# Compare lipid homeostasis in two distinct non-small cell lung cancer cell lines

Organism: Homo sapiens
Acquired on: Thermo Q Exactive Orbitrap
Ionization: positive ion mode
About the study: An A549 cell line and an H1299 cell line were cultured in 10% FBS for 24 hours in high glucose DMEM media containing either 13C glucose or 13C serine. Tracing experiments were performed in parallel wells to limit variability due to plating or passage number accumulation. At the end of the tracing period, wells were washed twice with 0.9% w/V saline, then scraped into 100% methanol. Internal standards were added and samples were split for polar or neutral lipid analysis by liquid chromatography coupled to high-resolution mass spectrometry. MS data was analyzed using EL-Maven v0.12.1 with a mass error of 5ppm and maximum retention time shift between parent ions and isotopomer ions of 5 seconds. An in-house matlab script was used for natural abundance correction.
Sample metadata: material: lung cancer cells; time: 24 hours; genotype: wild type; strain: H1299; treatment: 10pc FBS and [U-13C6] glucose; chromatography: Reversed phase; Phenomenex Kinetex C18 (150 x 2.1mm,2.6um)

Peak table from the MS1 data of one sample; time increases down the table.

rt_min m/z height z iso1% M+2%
13.01 859.595 1.3e6 1 59 -
13.01 703.550 1.2e6 - - -
13.01 698.533 1.1e6 - - -
13.01 702.587 9.3e5 1 33 -
13.01 848.601 5.7e5 - - -
13.01 644.609 5.4e5 - - -
13.01 814.541 5.2e5 - - -
13.01 646.576 4.9e5 1 54 -
13.01 549.487 4.8e5 - - -
13.01 646.616 4.7e5 - - -
13.01 638.589 4.5e5 - - -
13.01 852.615 4.4e5 1 71 76
13.01 851.612 4.4e5 - - -
13.01 642.603 4.2e5 - - -
13.01 894.605 4.2e5 1 63 82
13.01 713.583 4.1e5 - - -
13.01 815.486 3.6e5 2 78 -
13.01 855.625 3.1e5 - - -
13.01 758.548 1.3e6 - - -
13.01 701.543 1.1e6 - - -
13.01 858.591 9.4e5 - - -
13.01 712.489 6.0e5 - - -
13.01 645.612 4.8e5 - - -
13.01 891.595 3.7e5 - - -
13.01 847.598 3.1e5 - - -
13.01 641.599 2.6e5 - - -
13.02 631.566 1.4e6 1 49 -
13.02 752.522 1.4e6 1 63 -
13.02 844.588 7.8e5 1 84 -
13.02 633.573 7.3e5 - - -
13.02 724.953 7.3e5 - - -
13.02 720.951 5.9e5 - - -
13.02 944.630 5.2e5 1 68 -
13.02 648.583 3.0e5 - - -
13.02 640.597 2.9e5 - - -
13.02 672.285 2.7e5 - - -
13.03 704.557 9.1e5 - - -
13.03 756.539 6.9e5 - - -
13.03 1175.814 5.4e5 1 75 -
13.03 643.606 4.0e5 - - -
13.03 728.522 3.9e5 - - -
13.03 639.592 3.4e5 - - -
13.03 849.605 3.2e5 - - -
13.03 647.620 3.2e5 - - -
13.03 748.005 2.8e5 - - -
13.03 837.715 2.6e5 - - -
13.04 1466.910 7.5e5 1 92 -
13.04 686.598 4.4e5 - - -
13.04 862.556 4.3e5 - - -
13.04 683.587 2.8e5 - - -
13.04 603.534 2.6e5 - - -
13.05 816.574 2.0e6 1 55 63
13.05 733.958 2.0e6 2 77 -
13.05 747.002 4.0e5 2 62 -
13.05 850.608 3.4e5 - - -
13.05 749.509 3.2e5 - - -
13.06 725.455 6.1e5 - - -
13.06 1501.153 5.5e5 1 90 -
13.06 1499.147 4.9e5 - - -
13.06 1519.213 4.1e5 1 57 -
13.06 1496.136 3.9e5 - - -
13.06 684.591 3.6e5 1 45 -
13.06 810.681 3.0e5 - - -
13.06 673.549 2.9e5 - - -
13.06 1515.200 2.8e5 1 127 109
13.07 819.586 7.1e5 - - -
13.07 1493.127 6.2e5 1 77 50
13.07 846.594 4.6e5 - - -
13.07 744.995 2.8e5 - - -
13.07 1518.212 2.7e5 - - -
13.08 783.560 2.5e6 1 51 -
13.08 793.593 1.2e6 1 50 63
13.08 791.588 9.6e5 1 70 -
13.08 1547.236 4.1e5 1 81 -
13.08 506.493 3.8e5 - - -
13.08 739.978 3.7e5 - - -
13.08 745.998 3.5e5 2 63 -
13.08 826.635 2.9e5 - - -
13.08 801.620 2.8e5 - - -
13.08 803.627 2.7e5 - - -
13.08 516.426 2.6e5 - - -
13.08 890.656 9.2e5 - - -
13.08 1535.197 9.0e5 - - -
13.08 1537.202 7.5e5 1 101 90
13.08 1264.834 5.2e5 - - -
13.08 827.615 4.9e5 1 64 -
13.08 1510.184 4.0e5 1 107 91
13.08 826.608 3.6e5 - - -
13.08 1500.151 3.4e5 - - -
13.08 1490.118 3.3e5 1 100 75
13.08 1497.137 3.2e5 1 129 -
13.08 1514.198 3.1e5 - - -
13.08 954.723 3.0e5 - - -
13.09 831.560 7.8e5 1 36 -
13.09 788.576 7.3e5 - - -
13.09 902.696 6.8e5 - - -
13.09 1581.190 4.4e5 - - -
13.09 714.588 3.3e5 - - -
13.09 799.535 3.0e5 - - -
13.09 713.607 2.7e5 - - -
13.09 841.595 2.4e5 - - -
13.09 748.507 2.4e5 - - -
13.10 791.680 6.2e5 - - -
13.10 896.676 3.8e5 - - -
13.10 805.634 3.2e5 - - -
13.10 630.618 2.8e5 - - -
13.10 978.755 2.7e5 - - -
13.10 926.817 2.5e5 - - -
13.10 1550.245 2.5e5 - - -
13.10 843.602 2.5e5 - - -
13.11 828.551 1.5e6 1 49 -
13.11 1519.141 1.4e6 1 76 65
13.11 1536.199 9.5e5 - - -
13.11 972.734 8.8e5 1 60 -
13.11 1263.831 6.2e5 - - -
13.11 1577.176 6.0e5 1 95 -
13.11 1570.157 4.8e5 - - -
13.11 1574.166 4.1e5 - - -
13.11 837.581 3.8e5 1 63 93
13.11 1583.197 3.1e5 1 114 88
13.12 723.546 1.4e6 - - -
13.12 1516.131 7.3e5 - - -
13.12 1518.138 6.7e5 - - -
13.12 1568.146 6.1e5 - - -
13.12 984.775 5.7e5 1 85 79
13.12 828.574 4.9e5 1 44 -
13.12 988.789 4.9e5 1 54 70
13.12 575.503 4.6e5 - - -
13.12 1580.186 4.5e5 - - -
13.12 736.589 3.9e5 1 74 83
13.12 1590.219 2.8e5 - - -
13.12 714.543 2.6e5 - - -
13.13 729.566 2.5e6 1 74 85
13.13 729.584 2.4e6 - - -
13.13 726.573 1.5e6 - - -
13.13 776.561 1.0e6 - - -
13.13 774.556 8.7e5 - - -
13.13 772.549 6.9e5 - - -
13.13 622.575 3.8e5 - - -
13.13 576.506 3.3e5 - - -
13.13 994.807 2.9e5 - - -
13.13 830.622 2.9e5 - - -
13.13 739.598 2.7e5 - - -
13.14 732.592 2.2e6 - - -
13.14 728.580 1.9e6 - - -
13.14 777.565 1.5e6 1 52 62
13.14 727.577 1.3e6 - - -
13.14 738.505 9.6e5 - - -
13.14 733.579 6.6e5 - - -
13.14 1576.173 5.1e5 - - -
13.14 884.607 3.8e5 - - -
13.15 775.559 1.2e6 - - -
13.15 773.552 9.9e5 - - -
13.15 1567.142 7.0e5 - - -
13.15 734.511 5.8e5 1 51 -
13.15 1582.193 4.0e5 - - -
13.15 786.503 3.5e5 - - -
13.15 1588.131 2.5e5 - - -
13.15 1540.131 1.0e6 1 112 -
13.15 1551.169 9.9e5 1 108 -
13.15 737.610 9.1e5 1 38 42
13.15 1556.185 8.6e5 1 93 74
13.15 802.636 6.7e5 - - -
13.15 887.617 5.1e5 - - -
13.15 1564.132 5.0e5 1 143 -
13.16 1579.183 6.0e5 - - -
13.16 695.559 5.5e5 - - -
13.16 822.592 3.8e5 - - -
13.17 698.569 2.2e6 1 60 101
13.17 1543.142 1.5e6 1 63 39
13.17 1517.135 7.7e5 - - -
13.17 1575.169 5.4e5 - - -
13.17 731.543 4.7e5 - - -
13.17 510.507 4.3e5 - - -
13.18 696.562 1.6e6 - - -
13.18 702.582 1.3e6 1 40 -
13.18 697.566 1.1e6 - - -
13.18 599.503 5.7e5 1 50 -
13.18 744.494 5.2e5 - - -
13.18 1566.139 4.9e5 - - -
13.18 739.508 4.7e5 - - -
13.18 730.539 3.6e5 - - -
13.18 1568.224 2.9e5 - - -
13.19 748.550 2.1e6 - - -
13.19 762.505 1.7e6 - - -
13.19 694.556 8.6e5 - - -
13.19 509.504 5.5e5 - - -
13.19 885.610 5.4e5 - - -
13.19 1564.212 3.4e5 1 89 -
13.20 749.553 2.1e6 - - -
13.20 866.590 1.6e6 1 60 48
13.20 746.544 1.5e6 - - -
13.21 747.547 1.4e6 - - -
13.21 677.582 1.1e6 1 56 -
13.21 757.581 7.2e5 - - -
13.21 1614.147 2.5e5 - - -
13.22 1073.309 8.8e5 1 102 81
13.22 1072.308 8.0e5 - - -
13.22 777.612 6.9e5 - - -
13.22 763.508 6.8e5 - - -
13.22 824.599 4.5e5 1 65 -
13.22 871.606 3.4e5 - - -
13.22 796.524 3.1e5 - - -
13.22 886.613 2.8e5 - - -
13.22 713.522 2.4e5 - - -
13.22 769.586 2.1e6 - - -
13.22 840.611 1.9e6 - - -
13.22 710.512 1.4e6 1 36 -
13.22 779.618 1.0e6 1 44 58
13.22 776.608 4.0e5 - - -
13.22 806.612 3.1e5 - - -
13.23 854.567 2.2e6 1 58 18
13.23 841.615 2.2e6 - - -
13.23 857.576 1.7e6 1 53 21
13.23 851.649 1.0e6 - - -
13.23 714.632 8.4e5 - - -
13.23 816.537 3.7e5 1 52 -
13.23 1590.146 3.5e5 1 142 -
13.24 701.590 2.1e6 - - -
13.24 711.622 1.2e6 1 64 97
13.24 715.636 9.9e5 1 56 84
13.24 778.615 4.6e5 - - -
13.24 775.605 4.5e5 - - -
13.24 892.606 3.5e5 - - -
13.24 719.649 2.8e5 - - -
13.25 695.569 2.0e6 1 46 31
13.25 702.593 2.0e6 - - -
13.25 700.586 1.7e6 - - -
13.25 707.609 1.6e6 1 49 75
13.25 699.583 1.2e6 - - -
13.25 803.582 1.0e6 - - -
13.25 798.565 6.5e5 - - -
13.25 805.588 6.4e5 1 56 -
13.26 698.580 1.1e6 - - -
13.26 657.582 4.2e5 1 58 -
13.26 1604.195 3.5e5 - - -
13.26 660.592 3.3e5 - - -
13.27 694.566 8.8e5 - - -
13.27 815.530 4.5e5 - - -
13.27 549.488 3.8e5 1 46 -
13.27 1644.174 3.2e5 - - -
13.27 649.518 2.4e5 - - -
13.28 802.578 8.3e5 - - -
13.28 812.520 8.0e5 1 41 30
13.28 882.601 7.8e5 1 77 -
13.28 800.572 7.6e5 - - -
13.28 894.613 2.9e5 - - -
13.28 801.576 7.9e5 - - -
13.28 799.569 7.4e5 - - -
13.28 804.586 5.1e5 - - -
13.28 1507.141 3.1e5 - - -
13.28 662.598 2.8e5 - - -
13.28 1518.135 2.4e5 - - -
13.29 1619.173 8.6e5 1 91 72
13.29 1557.155 6.7e5 1 92 104
13.29 1616.164 5.3e5 - - -
13.29 523.600 4.9e5 - - -
13.29 1601.186 4.7e5 1 72 74
13.29 1577.127 4.6e5 1 77 -
13.29 661.617 3.5e5 - - -
13.29 1643.174 3.4e5 - - -
13.29 1515.108 3.1e5 - - -
13.29 1540.187 3.0e5 - - -
13.29 760.528 2.9e5 - - -
13.29 1566.191 2.9e5 1 82 -
13.29 1581.202 2.7e5 - - -
13.29 1632.215 2.7e5 1 93 -
13.29 1606.203 2.6e5 - - -
13.29 1497.160 2.4e5 1 140 -
13.29 1505.136 2.4e5 - - -
13.30 1598.183 7.5e5 1 66 -
13.30 1592.162 7.1e5 1 101 104
13.30 1533.157 7.0e5 1 94 77
13.30 1554.139 4.8e5 1 81 71
13.30 1573.177 4.8e5 1 100 -
13.30 1575.116 4.1e5 - - -
13.30 729.602 3.9e5 - - -
13.30 1537.178 3.8e5 - - -
13.30 1563.187 3.8e5 1 78 -
13.30 1609.219 3.1e5 - - -
13.30 1630.209 2.6e5 - - -
13.31 718.565 8.4e5 1 55 62
13.31 708.548 6.2e5 - - -
13.31 1530.148 4.5e5 1 108 91
13.32 522.597 1.1e6 - - -
13.32 707.532 5.3e5 - - -
13.32 723.583 4.6e5 - - -
13.32 1605.206 3.6e5 - - -
13.33 781.589 2.3e6 1 52 43
13.33 775.568 2.3e6 - - -
13.33 802.645 1.7e6 - - -
13.33 724.585 1.0e6 1 72 93
13.33 728.599 7.7e5 - - -
13.33 1597.179 7.3e5 - - -
13.33 804.574 7.0e5 - - -
13.33 722.577 6.0e5 - - -
13.33 1536.178 5.8e5 - - -
13.33 1550.115 5.6e5 1 62 51
13.33 1532.070 5.1e5 1 81 54
13.33 1600.189 5.1e5 - - -
13.33 1562.182 4.9e5 - - -
13.33 1538.183 4.3e5 - - -
13.33 1617.160 4.1e5 1 94 -
13.33 628.529 4.0e5 - - -
13.33 1545.156 3.6e5 - - -
13.33 1607.214 3.5e5 1 101 -
13.33 730.605 3.1e5 - - -
13.33 1512.098 2.5e5 - - -
13.34 544.457 1.9e6 1 38 -
13.34 625.519 1.2e6 1 36 -
13.34 1571.169 6.7e5 1 87 -
13.34 1568.162 5.4e5 1 138 -
13.34 568.535 4.5e5 1 50 -
13.34 601.519 4.0e5 - - -
13.34 1541.188 2.6e5 - - -
13.35 795.600 1.1e6 - - -
13.35 732.622 4.3e5 - - -
13.35 753.574 4.2e5 - - -
13.35 1579.137 3.0e5 - - -
13.35 674.512 2.0e6 1 51 12
13.35 804.652 5.2e5 1 76 -
13.35 791.528 5.2e5 - - -
13.35 719.605 4.6e5 1 67 -
13.35 844.596 2.8e5 - - -
13.35 739.540 2.7e5 - - -
13.35 896.620 2.4e5 - - -
13.36 861.611 8.8e5 - - -
13.36 756.586 4.2e5 - - -
13.36 805.577 4.0e5 - - -
13.36 1092.887 3.2e5 - - -
13.37 736.528 8.6e5 1 59 -
13.37 638.598 5.6e5 - - -
13.37 812.541 4.4e5 1 71 -
13.37 938.286 4.1e5 - - -
13.37 650.638 3.6e5 - - -
13.38 733.625 1.8e6 - - -
13.38 797.590 1.5e6 - - -
13.38 633.582 6.3e5 1 44 64
13.38 714.588 5.1e5 - - -
13.38 640.605 4.0e5 1 63 41
13.38 715.592 3.9e5 - - -
13.38 648.632 3.8e5 - - -
13.38 677.521 3.7e5 - - -
13.38 649.635 3.7e5 - - -
13.38 647.628 3.5e5 - - -
13.38 816.554 3.4e5 1 63 -
13.38 646.625 3.3e5 - - -
13.38 683.597 2.6e5 - - -
13.39 803.648 1.4e6 - - -
13.39 739.632 6.1e5 1 56 -
13.39 939.286 4.2e5 1 65 43
13.40 735.632 1.5e6 1 61 66
13.40 741.639 1.1e6 1 52 72
13.40 740.557 7.1e5 1 41 -
13.40 743.659 6.6e5 1 59 68
13.40 636.592 6.0e5 1 62 -
13.40 755.541 4.0e5 - - -
13.40 748.558 3.5e5 - - -
13.41 726.602 2.0e6 - - -
13.41 529.539 1.9e6 - - -
13.41 734.629 1.5e6 - - -
13.41 725.599 1.4e6 - - -
13.41 844.634 1.3e6 - - -
13.41 724.596 1.2e6 - - -
13.41 739.647 9.1e5 1 59 96
13.41 830.636 8.4e5 - - -
13.41 541.579 5.7e5 - - -
13.41 660.614 5.7e5 - - -
13.41 752.571 5.1e5 - - -
13.41 525.526 5.1e5 - - -
13.41 710.592 4.9e5 1 56 -
13.41 716.612 4.9e5 1 66 -
13.41 562.600 4.5e5 - - -
13.41 539.572 4.5e5 - - -
13.41 723.661 4.2e5 1 60 -
13.41 746.668 3.7e5 1 47 -
13.41 546.596 3.1e5 - - -
13.41 639.602 3.0e5 - - -
13.42 548.553 2.3e6 1 48 -
13.42 534.556 2.1e6 1 40 -
13.42 546.546 1.8e6 1 56 -
13.42 526.529 1.8e6 1 55 -
13.42 846.641 1.3e6 - - -
13.42 848.647 1.2e6 - - -
13.42 536.562 1.1e6 1 57 -
13.42 544.539 1.0e6 1 55 -
13.42 856.582 9.1e5 1 60 -
13.42 850.654 8.1e5 - - -
13.42 538.569 7.7e5 - - -
13.42 524.522 6.6e5 - - -
13.42 558.586 5.2e5 1 58 -
13.42 556.579 5.0e5 - - -
13.42 557.583 3.6e5 - - -
13.42 555.576 3.5e5 - - -
13.42 543.536 3.2e5 - - -
13.42 545.593 3.0e5 - - -
13.42 1560.176 2.6e5 - - -
13.42 572.541 2.4e5 - - -
13.42 781.615 2.1e6 - - -
13.42 550.560 2.0e6 1 42 -
